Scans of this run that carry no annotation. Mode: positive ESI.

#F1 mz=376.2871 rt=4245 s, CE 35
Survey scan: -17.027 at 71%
358.314 | 999; 359.212 | 781; 341.176 | 353; 256.198 | 295; 294.763 | 294; 361.200 | 221; 222.862 | 210; 339.261 | 200; 340.093 | 200; 313.245 | 193; 314.111 | 182; 266.274 | 146; 312.154 | 145; 331.944 | 130

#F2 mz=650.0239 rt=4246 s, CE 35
520.285 | 999; 374.205 | 522; 519.501 | 320; 373.180 | 215; 417.158 | 184; 521.393 | 127; 342.255 | 109; 574.500 | 105; 375.230 | 78; 224.105 | 65; 631.324 | 63; 573.887 | 60; 341.213 | 57; 328.216 | 56

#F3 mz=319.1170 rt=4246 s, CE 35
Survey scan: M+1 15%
202.963 | 999; 301.246 | 23

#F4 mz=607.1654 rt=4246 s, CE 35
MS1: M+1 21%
271.017 | 999; 475.074 | 607; 588.922 | 37; 477.374 | 23; 395.225 | 20; 571.341 | 20; 563.523 | 18; 475.714 | 16; 385.394 | 16; 520.368 | 13; 421.424 | 13; 447.539 | 12; 311.367 | 12; 433.029 | 12

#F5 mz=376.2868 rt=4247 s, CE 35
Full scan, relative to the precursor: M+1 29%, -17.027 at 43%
358.159 | 999; 359.003 | 514; 341.193 | 208; 236.283 | 204; 319.372 | 167; 166.892 | 150; 157.104 | 115; 268.130 | 115; 292.271 | 105; 239.218 | 100; 371.991 | 99; 333.231 | 91; 181.098 | 87; 332.180 | 83

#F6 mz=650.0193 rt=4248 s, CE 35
520.251 | 999; 374.216 | 577; 373.147 | 286; 519.295 | 278; 417.194 | 168; 521.291 | 128; 342.199 | 114; 400.182 | 102; 574.251 | 85; 631.200 | 84; 375.369 | 74; 314.962 | 64; 223.055 | 53; 416.044 | 48

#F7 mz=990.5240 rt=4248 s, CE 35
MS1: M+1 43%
828.361 | 999; 681.406 | 433; 843.303 | 100; 810.294 | 95; 699.384 | 83; 861.345 | 69; 972.357 | 56; 663.293 | 52; 753.496 | 43; 915.445 | 36; 308.224 | 29; 503.273 | 22; 735.540 | 21; 870.363 | 14

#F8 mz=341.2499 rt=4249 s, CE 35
323.178 | 999; 109.035 | 36; 305.118 | 34; 121.019 | 31; 135.086 | 29; 149.131 | 25; 283.161 | 24; 299.143 | 21; 161.023 | 20; 295.159 | 19; 175.126 | 16; 146.975 | 16; 163.070 | 16; 245.111 | 15

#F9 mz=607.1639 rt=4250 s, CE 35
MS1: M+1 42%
271.149 | 999; 475.166 | 578; 589.558 | 48; 403.080 | 20; 395.279 | 19; 269.103 | 15; 463.412 | 13; 533.269 | 13; 487.278 | 13; 588.742 | 12; 279.209 | 12; 517.079 | 12; 525.338 | 11; 313.117 | 11

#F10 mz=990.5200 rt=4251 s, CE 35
828.389 | 999; 681.432 | 571; 843.363 | 139; 810.369 | 133; 699.348 | 113; 972.393 | 65; 861.293 | 60; 753.492 | 48; 663.175 | 39; 792.567 | 32; 915.330 | 31; 614.339 | 24; 503.479 | 21; 740.243 | 19

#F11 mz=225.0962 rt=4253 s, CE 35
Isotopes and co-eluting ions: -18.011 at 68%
169.009 | 999; 209.057 | 409; 207.083 | 191; 183.974 | 94; 183.096 | 60; 189.142 | 54; 211.179 | 41; 165.020 | 35; 197.113 | 34; 146.983 | 27; 108.985 | 26; 179.136 | 25; 192.959 | 21; 167.027 | 21

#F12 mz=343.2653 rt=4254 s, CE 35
325.197 | 999; 307.177 | 43; 315.382 | 32; 247.289 | 16

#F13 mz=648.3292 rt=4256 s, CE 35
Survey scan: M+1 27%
519.253 | 999; 373.229 | 856; 416.181 | 205; 223.137 | 181; 573.394 | 143; 341.174 | 135; 630.346 | 85; 221.103 | 75; 327.280 | 69; 274.231 | 66; 315.087 | 59; 501.845 | 48; 444.345 | 36; 182.948 | 36

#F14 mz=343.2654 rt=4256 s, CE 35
325.264 | 999; 307.270 | 40; 326.321 | 14; 287.142 | 11

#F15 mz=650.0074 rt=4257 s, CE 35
520.214 | 999; 374.336 | 301; 519.244 | 188; 437.356 | 179; 327.252 | 157; 271.249 | 134; 574.204 | 115; 631.484 | 110; 342.363 | 106; 502.497 | 102; 375.391 | 100; 400.391 | 93; 417.261 | 89; 520.975 | 83

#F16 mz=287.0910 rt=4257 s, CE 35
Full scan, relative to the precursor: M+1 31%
202.928 | 999; 268.337 | 26; 269.202 | 13

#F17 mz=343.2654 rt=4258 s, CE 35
325.159 | 999; 307.324 | 29; 269.227 | 12; 255.201 | 11

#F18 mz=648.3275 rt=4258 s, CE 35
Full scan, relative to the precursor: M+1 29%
373.222 | 999; 519.282 | 906; 630.454 | 234; 416.167 | 178; 341.103 | 176; 573.274 | 138; 327.252 | 135; 315.172 | 105; 223.024 | 104; 399.469 | 76; 261.236 | 69; 263.168 | 62; 518.485 | 59; 398.869 | 57

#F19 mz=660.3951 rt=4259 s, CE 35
607.288 | 999; 624.921 | 903; 642.411 | 745; 618.960 | 443; 463.245 | 354; 636.638 | 297; 628.099 | 269; 513.404 | 155; 445.739 | 152; 600.820 | 151; 643.225 | 145; 610.001 | 145; 407.416 | 135; 631.981 | 125

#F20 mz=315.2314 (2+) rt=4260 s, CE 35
283.137 | 999; 297.230 | 460; 265.120 | 378; 296.522 | 244; 255.295 | 162; 269.149 | 87; 173.108 | 56; 225.256 | 55; 286.323 | 51; 231.064 | 43; 241.122 | 43; 223.225 | 42; 209.187 | 37; 146.988 | 31

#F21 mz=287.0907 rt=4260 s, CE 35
203.001 | 999; 268.335 | 19; 269.315 | 16

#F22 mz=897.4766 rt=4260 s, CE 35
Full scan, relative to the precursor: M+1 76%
735.375 | 999; 646.487 | 218; 717.424 | 106; 614.368 | 97; 759.164 | 66; 879.075 | 32; 612.303 | 26; 861.389 | 24; 843.341 | 20; 879.692 | 20; 777.447 | 17; 865.562 | 14; 485.379 | 13; 726.350 | 13

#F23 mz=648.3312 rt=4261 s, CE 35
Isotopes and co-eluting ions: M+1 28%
519.255 | 999; 373.187 | 701; 416.252 | 333; 573.285 | 194; 341.206 | 175; 223.117 | 149; 327.230 | 130; 630.219 | 120; 381.099 | 74; 444.209 | 70; 305.147 | 68; 315.150 | 64; 221.186 | 61; 209.162 | 54

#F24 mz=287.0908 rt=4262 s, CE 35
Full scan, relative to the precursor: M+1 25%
202.974 | 999; 269.173 | 18; 268.226 | 16

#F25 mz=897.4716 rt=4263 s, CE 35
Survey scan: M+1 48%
735.422 | 999; 646.481 | 174; 717.401 | 115; 614.328 | 81; 861.507 | 45; 759.645 | 33; 843.639 | 29; 777.384 | 23; 879.344 | 22; 758.740 | 21; 564.280 | 16; 722.464 | 16; 763.256 | 15; 843.033 | 14

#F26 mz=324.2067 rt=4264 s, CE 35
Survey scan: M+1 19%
268.136 | 999; 212.124 | 24; 306.259 | 17

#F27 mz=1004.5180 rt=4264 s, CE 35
842.194 | 999; 967.371 | 725; 786.651 | 638; 788.424 | 609; 639.041 | 443; 613.380 | 442; 713.641 | 401; 824.079 | 303; 872.012 | 280; 517.693 | 186

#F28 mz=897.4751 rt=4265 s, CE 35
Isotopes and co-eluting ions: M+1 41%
735.397 | 999; 646.483 | 185; 717.353 | 85; 614.400 | 80; 861.276 | 47; 879.476 | 36; 843.451 | 36; 777.457 | 28; 759.690 | 20; 722.455 | 17; 656.651 | 13; 644.861 | 12; 503.089 | 12; 765.876 | 12

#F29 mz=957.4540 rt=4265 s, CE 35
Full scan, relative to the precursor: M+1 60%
795.327 | 999; 777.336 | 108; 674.466 | 70; 921.264 | 47; 939.472 | 45; 706.517 | 40; 819.531 | 31; 837.134 | 25; 422.160 | 17; 903.322 | 13; 800.350 | 12; 760.440 | 11

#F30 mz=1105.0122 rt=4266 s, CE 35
961.003 | 999; 942.510 | 658; 846.644 | 532; 876.566 | 283; 813.677 | 272; 527.368 | 270; 604.562 | 235; 1068.836 | 174; 696.285 | 174; 863.190 | 165; 811.932 | 141; 796.346 | 95; 1018.361 | 95

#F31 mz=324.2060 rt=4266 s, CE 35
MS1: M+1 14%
268.109 | 999; 212.080 | 32; 306.336 | 17

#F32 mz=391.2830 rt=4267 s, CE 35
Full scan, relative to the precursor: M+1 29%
148.982 | 999; 150.013 | 696; 374.014 | 644; 374.895 | 495; 357.039 | 404; 280.070 | 211; 167.037 | 187; 342.995 | 163; 123.014 | 127; 167.988 | 123; 115.063 | 81; 261.819 | 78; 279.089 | 78; 177.013 | 70

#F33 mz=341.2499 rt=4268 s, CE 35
323.236 | 999; 135.018 | 40; 245.127 | 26; 299.266 | 24; 120.971 | 24; 109.130 | 23; 160.963 | 23; 305.297 | 21; 147.076 | 20; 283.212 | 20; 313.084 | 19; 149.030 | 18; 106.951 | 17; 123.096 | 17

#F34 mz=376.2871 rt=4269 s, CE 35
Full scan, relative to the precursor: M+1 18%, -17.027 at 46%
358.259 | 999; 359.256 | 426; 282.972 | 179; 331.316 | 130; 124.881 | 112; 367.815 | 105; 189.024 | 102; 195.781 | 95; 341.166 | 93; 320.274 | 82; 310.242 | 72; 209.016 | 65; 296.255 | 63; 335.308 | 63

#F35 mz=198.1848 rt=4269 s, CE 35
83.014 | 999; 96.966 | 927; 81.018 | 459; 94.984 | 433; 121.084 | 432; 68.953 | 429; 110.895 | 426; 107.066 | 425; 92.991 | 424; 100.060 | 399; 114.065 | 269; 180.059 | 261; 128.113 | 251; 71.991 | 179

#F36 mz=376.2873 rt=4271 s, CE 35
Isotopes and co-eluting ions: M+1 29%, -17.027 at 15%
358.293 | 999; 341.230 | 414; 359.260 | 386; 299.102 | 151; 330.896 | 135; 294.824 | 132; 261.154 | 129; 349.408 | 122; 126.894 | 116; 250.217 | 109; 345.279 | 103; 334.228 | 100; 136.881 | 92; 315.121 | 83

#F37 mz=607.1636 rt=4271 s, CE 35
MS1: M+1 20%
271.081 | 999; 475.155 | 726; 589.288 | 51; 395.256 | 26; 269.324 | 21; 547.414 | 20; 403.057 | 19; 457.239 | 19; 477.149 | 18; 588.392 | 17; 444.936 | 16; 379.331 | 13; 533.534 | 13; 384.656 | 12

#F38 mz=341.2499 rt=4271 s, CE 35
323.239 | 999; 135.089 | 52; 305.223 | 43; 121.036 | 41; 147.024 | 28; 149.040 | 26; 160.999 | 25; 295.183 | 22; 109.004 | 21; 312.356 | 20; 123.013 | 20; 205.183 | 17; 283.187 | 16; 285.182 | 16

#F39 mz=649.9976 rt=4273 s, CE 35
437.419 | 999; 631.213 | 909; 271.177 | 885; 465.357 | 681; 453.403 | 512; 520.175 | 454; 425.481 | 369; 519.305 | 308; 272.215 | 250; 487.123 | 250; 590.538 | 237; 475.190 | 219; 527.463 | 219; 581.090 | 210

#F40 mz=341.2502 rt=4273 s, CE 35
323.239 | 999; 247.240 | 45; 135.103 | 38; 121.038 | 30; 305.379 | 28; 108.972 | 27; 283.177 | 25; 160.967 | 21; 299.233 | 19; 183.091 | 18; 203.088 | 16; 245.292 | 15; 216.998 | 15; 146.993 | 14

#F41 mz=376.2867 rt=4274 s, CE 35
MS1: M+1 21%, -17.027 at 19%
358.366 | 999; 341.332 | 253; 313.018 | 193; 313.928 | 186; 356.839 | 171; 285.106 | 156; 241.276 | 141; 267.103 | 124; 357.672 | 122; 265.255 | 111; 319.162 | 99; 359.213 | 94; 215.113 | 84; 317.200 | 73

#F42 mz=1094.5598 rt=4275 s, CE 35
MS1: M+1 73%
932.460 | 999; 770.305 | 639; 931.797 | 109; 896.520 | 80; 878.355 | 53; 1058.380 | 52; 649.263 | 46; 681.346 | 38; 794.496 | 33; 812.474 | 33; 914.579 | 30; 752.399 | 25; 860.515 | 21; 836.491 | 13

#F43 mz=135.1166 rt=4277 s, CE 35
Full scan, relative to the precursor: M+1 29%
106.952 | 999; 92.920 | 327; 118.966 | 120; 78.986 | 24; 56.990 | 20

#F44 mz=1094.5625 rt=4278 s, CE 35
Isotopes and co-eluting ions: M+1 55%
932.426 | 999; 770.419 | 579; 896.509 | 67; 878.505 | 45; 1058.326 | 35; 812.416 | 31; 681.550 | 30; 794.249 | 27; 1076.374 | 24; 914.415 | 23; 1022.732 | 21; 836.478 | 18; 680.754 | 17; 915.875 | 16

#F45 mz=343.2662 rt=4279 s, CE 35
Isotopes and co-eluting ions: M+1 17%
325.180 | 999; 307.355 | 37; 247.308 | 11; 297.167 | 11

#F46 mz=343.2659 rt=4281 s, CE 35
325.291 | 999; 307.299 | 46; 123.086 | 13; 268.908 | 12

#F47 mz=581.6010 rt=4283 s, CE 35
567.322 | 999; 509.251 | 648; 563.400 | 552; 564.433 | 141; 534.769 | 131; 554.339 | 122; 417.222 | 116; 296.332 | 109; 545.424 | 101; 521.170 | 99; 537.616 | 83; 565.265 | 71; 399.021 | 70; 523.354 | 68

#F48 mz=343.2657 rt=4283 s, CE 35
325.299 | 999; 307.188 | 47; 173.183 | 16; 282.251 | 11; 326.201 | 10

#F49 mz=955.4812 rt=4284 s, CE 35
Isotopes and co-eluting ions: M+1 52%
793.334 | 999; 704.461 | 174; 775.339 | 103; 901.354 | 71; 672.530 | 65; 919.440 | 48; 937.564 | 41; 817.557 | 35; 835.580 | 21; 883.528 | 19; 799.459 | 16; 796.587 | 15; 686.647 | 14; 758.461 | 14

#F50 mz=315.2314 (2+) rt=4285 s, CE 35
283.288 | 999; 297.227 | 518; 265.256 | 344; 296.539 | 184; 255.105 | 161; 269.211 | 90; 173.029 | 66; 300.151 | 54; 299.263 | 52; 203.215 | 40; 241.257 | 37; 227.122 | 35; 279.184 | 35; 147.132 | 33

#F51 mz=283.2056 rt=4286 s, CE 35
265.140 | 999; 237.053 | 413; 225.253 | 209; 255.079 | 205; 209.223 | 202; 223.102 | 185; 173.194 | 174; 133.048 | 139; 159.046 | 132; 191.197 | 112; 95.023 | 85; 135.005 | 85; 227.030 | 82; 177.181 | 79

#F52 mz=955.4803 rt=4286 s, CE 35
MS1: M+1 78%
793.289 | 999; 704.444 | 102; 775.326 | 87; 672.515 | 76; 901.345 | 71; 817.506 | 50; 919.419 | 45; 866.311 | 26; 883.535 | 18; 670.469 | 17; 671.902 | 13; 830.596 | 13; 793.959 | 13; 714.355 | 11

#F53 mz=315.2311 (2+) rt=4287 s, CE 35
283.184 | 999; 297.308 | 514; 265.284 | 337; 296.581 | 294; 255.191 | 153; 300.120 | 86; 225.176 | 82; 269.120 | 73; 173.153 | 62; 286.373 | 57; 241.123 | 56; 171.077 | 55; 271.201 | 51; 209.120 | 49

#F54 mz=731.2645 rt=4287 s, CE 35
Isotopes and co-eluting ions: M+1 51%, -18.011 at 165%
568.274 | 999; 713.283 | 864; 712.572 | 634; 397.290 | 601; 649.936 | 460; 512.186 | 439; 569.602 | 434; 359.128 | 412; 695.243 | 412; 627.329 | 358; 511.451 | 341; 312.242 | 309; 336.391 | 306; 609.321 | 299

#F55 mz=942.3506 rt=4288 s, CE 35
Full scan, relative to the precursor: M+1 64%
780.454 | 999; 691.357 | 194; 804.331 | 99; 658.600 | 98; 888.471 | 97; 762.508 | 95; 914.195 | 92; 659.579 | 84; 761.665 | 80; 653.273 | 65; 821.591 | 61; 803.564 | 58; 776.378 | 52; 906.246 | 50

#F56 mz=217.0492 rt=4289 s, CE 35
202.013 | 999; 188.958 | 240; 173.037 | 130; 160.977 | 54; 199.056 | 24; 116.981 | 16; 145.082 | 16; 143.027 | 10

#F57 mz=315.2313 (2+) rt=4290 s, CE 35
283.248 | 999; 297.323 | 557; 265.292 | 379; 296.459 | 322; 255.265 | 194; 241.140 | 86; 300.108 | 84; 287.223 | 83; 225.104 | 74; 286.388 | 64; 171.078 | 63; 173.102 | 60; 269.001 | 57; 299.109 | 54

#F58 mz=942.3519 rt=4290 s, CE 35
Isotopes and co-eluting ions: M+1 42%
780.439 | 999; 779.561 | 707; 691.552 | 150; 761.309 | 116; 924.527 | 115; 762.671 | 105; 485.326 | 94; 378.386 | 67; 909.669 | 60; 415.214 | 55; 744.352 | 48; 794.440 | 46; 554.357 | 43; 686.208 | 43

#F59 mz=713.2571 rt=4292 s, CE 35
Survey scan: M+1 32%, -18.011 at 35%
341.244 | 999; 323.172 | 736; 600.540 | 684; 695.075 | 599; 321.292 | 567; 631.989 | 336; 538.142 | 313; 653.236 | 304; 291.136 | 274; 465.137 | 224; 542.307 | 223; 655.043 | 214; 665.349 | 209; 519.154 | 205

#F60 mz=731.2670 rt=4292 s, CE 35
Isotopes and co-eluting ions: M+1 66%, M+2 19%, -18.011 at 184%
596.401 | 999; 492.965 | 582; 351.269 | 541; 695.343 | 491; 466.472 | 453; 581.500 | 397; 508.984 | 370; 713.889 | 370; 568.462 | 342; 600.998 | 332; 673.589 | 332; 343.373 | 324; 537.330 | 312; 728.395 | 308

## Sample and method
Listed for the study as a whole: Petroselinum crispum, blank sample
MS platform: LTQ-FT (Thermo Fisher Scientific)
This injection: treatment: greenhouse grown; tissue: shoot; organism: Petroselinum crispum; cultivar: Paramount
Data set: LC-MS analysis of parsley
